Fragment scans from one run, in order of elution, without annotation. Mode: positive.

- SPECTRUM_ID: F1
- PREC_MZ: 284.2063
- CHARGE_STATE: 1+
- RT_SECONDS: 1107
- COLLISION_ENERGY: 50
m/z        Relative
89.0598    89
134.0022   89
207.0488   100
258.2222   91
END

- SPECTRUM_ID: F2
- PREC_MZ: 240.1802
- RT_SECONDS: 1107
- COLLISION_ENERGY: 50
m/z        Relative
56.0620    98
215.1612   100
END

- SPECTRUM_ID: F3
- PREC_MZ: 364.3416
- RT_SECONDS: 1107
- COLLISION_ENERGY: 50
m/z        Relative
57.0528    88
73.2905    84
88.0891    83
91.6335    100
276.0768   81
END

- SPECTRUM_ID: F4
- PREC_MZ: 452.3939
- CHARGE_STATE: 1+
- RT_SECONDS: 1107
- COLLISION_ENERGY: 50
m/z        Relative
51.3465    76
89.0597    100
104.7415   68
112.7824   66
370.5726   77
END

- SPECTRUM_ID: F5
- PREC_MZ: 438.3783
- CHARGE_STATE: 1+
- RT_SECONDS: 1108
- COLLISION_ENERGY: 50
m/z        Relative
63.2354    82
82.6662    81
89.0593    100
97.1943    88
100.8254   83
110.9169   74
113.1961   82
176.2968   90
380.8859   82
END

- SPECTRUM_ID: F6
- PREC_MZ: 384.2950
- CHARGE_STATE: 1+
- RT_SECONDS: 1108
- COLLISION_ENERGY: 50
m/z        Relative
59.7059    96
63.2202    96
73.0471    96
97.0578    97
105.3584   97
210.3667   100
END

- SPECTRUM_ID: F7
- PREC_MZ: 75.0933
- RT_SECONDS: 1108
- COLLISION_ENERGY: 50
m/z        Relative
46.0650    82
47.0683    100
68.4625    33
END

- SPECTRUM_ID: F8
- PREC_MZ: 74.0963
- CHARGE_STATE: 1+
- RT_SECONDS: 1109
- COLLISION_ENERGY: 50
m/z        Relative
46.0651    10
74.0964    100
END

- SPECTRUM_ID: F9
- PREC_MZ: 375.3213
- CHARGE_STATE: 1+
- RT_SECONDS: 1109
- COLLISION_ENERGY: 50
m/z        Relative
54.4780    88
85.2408    91
87.4646    82
96.9855    80
104.9209   95
113.3787   79
136.2307   87
150.3406   87
241.3539   85
286.5617   100
END

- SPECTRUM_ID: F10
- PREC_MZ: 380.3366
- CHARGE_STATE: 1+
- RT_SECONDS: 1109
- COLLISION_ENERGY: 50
m/z        Relative
78.1358    81
83.5669    100
94.0501    80
131.7053   73
154.2412   99
250.6671   80
END

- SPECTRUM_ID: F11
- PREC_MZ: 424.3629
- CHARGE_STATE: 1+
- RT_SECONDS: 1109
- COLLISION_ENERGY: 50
m/z        Relative
50.6202    91
57.3891    85
91.6985    83
131.7776   97
219.8127   100
END

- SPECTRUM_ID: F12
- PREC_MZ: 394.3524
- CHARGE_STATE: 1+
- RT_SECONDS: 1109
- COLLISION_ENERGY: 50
m/z        Relative
59.2239    98
61.4175    87
117.8090   100
148.7942   94
161.0174   82
END

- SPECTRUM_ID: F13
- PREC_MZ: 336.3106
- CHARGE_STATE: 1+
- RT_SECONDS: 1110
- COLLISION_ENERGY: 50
m/z        Relative
66.1679    74
86.4018    71
302.8822   100
329.5731   79
END

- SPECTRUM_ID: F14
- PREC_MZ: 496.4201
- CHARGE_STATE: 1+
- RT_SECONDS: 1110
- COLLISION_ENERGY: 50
m/z        Relative
65.5858    78
69.4688    80
89.0596    100
96.3270    84
99.7140    74
123.3070   94
124.0498   89
131.8084   83
241.7925   69
END

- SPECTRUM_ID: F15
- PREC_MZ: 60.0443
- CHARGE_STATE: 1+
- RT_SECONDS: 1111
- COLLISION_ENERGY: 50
m/z        Relative
42.0337    1
43.0178    37
60.0443    100
END

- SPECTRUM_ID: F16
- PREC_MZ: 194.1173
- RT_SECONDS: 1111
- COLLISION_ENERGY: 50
m/z        Relative
107.0491   42
135.0439   100
146.9930   19
182.0033   22
194.1175   56
END

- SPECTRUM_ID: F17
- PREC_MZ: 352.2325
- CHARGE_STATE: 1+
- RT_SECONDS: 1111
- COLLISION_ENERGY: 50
m/z        Relative
89.4232    97
132.7515   100
221.0132   97
END

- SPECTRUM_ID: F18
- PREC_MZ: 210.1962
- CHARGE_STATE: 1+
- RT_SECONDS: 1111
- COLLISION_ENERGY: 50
m/z        Relative
98.1733    77
108.7111   100
139.1241   85
END

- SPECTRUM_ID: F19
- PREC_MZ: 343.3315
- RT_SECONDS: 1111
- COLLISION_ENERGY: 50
m/z        Relative
51.4381    100
58.6348    91
69.3791    85
98.0045    84
148.7676   98
END

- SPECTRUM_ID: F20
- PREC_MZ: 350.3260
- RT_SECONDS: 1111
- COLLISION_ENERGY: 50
m/z        Relative
54.5601    90
78.3177    88
222.4638   84
278.0824   100
END

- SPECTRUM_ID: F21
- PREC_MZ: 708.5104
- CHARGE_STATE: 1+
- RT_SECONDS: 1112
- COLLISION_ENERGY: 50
m/z        Relative
113.8419   7
251.0472   15
327.0780   71
383.1399   54
439.2035   51
495.2651   100
551.3259   92
607.3900   43
END

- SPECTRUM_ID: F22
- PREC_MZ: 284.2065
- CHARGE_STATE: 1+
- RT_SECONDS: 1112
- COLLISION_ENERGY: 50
m/z        Relative
57.4836    92
63.7636    90
111.4498   100
261.2505   94
END

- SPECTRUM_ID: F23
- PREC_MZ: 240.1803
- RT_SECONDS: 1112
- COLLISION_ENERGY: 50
m/z        Relative
84.9484    100
97.1023    87
108.6211   92
136.3625   94
158.7420   94
END

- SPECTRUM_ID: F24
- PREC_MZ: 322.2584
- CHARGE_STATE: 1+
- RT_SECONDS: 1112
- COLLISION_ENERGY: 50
m/z        Relative
62.5172    82
66.6295    78
70.1901    74
117.2846   85
145.5500   80
152.6206   77
158.2530   78
275.9977   100
END

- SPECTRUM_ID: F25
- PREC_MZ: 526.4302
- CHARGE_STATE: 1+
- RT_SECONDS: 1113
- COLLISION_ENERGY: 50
m/z        Relative
72.4683    55
86.7945    68
89.0599    100
97.7550    67
127.2013   56
138.0868   69
146.9408   57
235.6655   58
420.5395   55
END

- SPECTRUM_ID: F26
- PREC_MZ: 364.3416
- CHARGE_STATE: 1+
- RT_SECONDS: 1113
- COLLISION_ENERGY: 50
m/z        Relative
56.5910    81
67.1939    75
103.5843   76
221.4042   100
228.4234   96
286.2534   82
END

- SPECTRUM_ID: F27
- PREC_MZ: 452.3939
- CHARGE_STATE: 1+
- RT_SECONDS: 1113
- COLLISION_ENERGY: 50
m/z        Relative
89.0597    100
94.9205    58
150.0188   55
END

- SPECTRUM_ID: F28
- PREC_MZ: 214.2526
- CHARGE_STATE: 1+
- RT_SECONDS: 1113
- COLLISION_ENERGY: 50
m/z        Relative
47.8375    51
63.6265    48
79.6939    43
82.7745    50
99.8814    46
144.6487   47
214.2532   100
END

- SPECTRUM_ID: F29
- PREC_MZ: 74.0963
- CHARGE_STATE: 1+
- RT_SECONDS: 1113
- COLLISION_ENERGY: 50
m/z        Relative
46.0651    10
74.0964    100
END

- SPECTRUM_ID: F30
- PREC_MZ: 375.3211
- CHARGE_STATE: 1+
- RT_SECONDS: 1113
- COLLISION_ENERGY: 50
m/z        Relative
53.6214    87
56.6915    90
118.5624   80
214.7336   96
269.9165   100
END

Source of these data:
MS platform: Thermo Orbitrap Exploris 240
Run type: pooled QC
Run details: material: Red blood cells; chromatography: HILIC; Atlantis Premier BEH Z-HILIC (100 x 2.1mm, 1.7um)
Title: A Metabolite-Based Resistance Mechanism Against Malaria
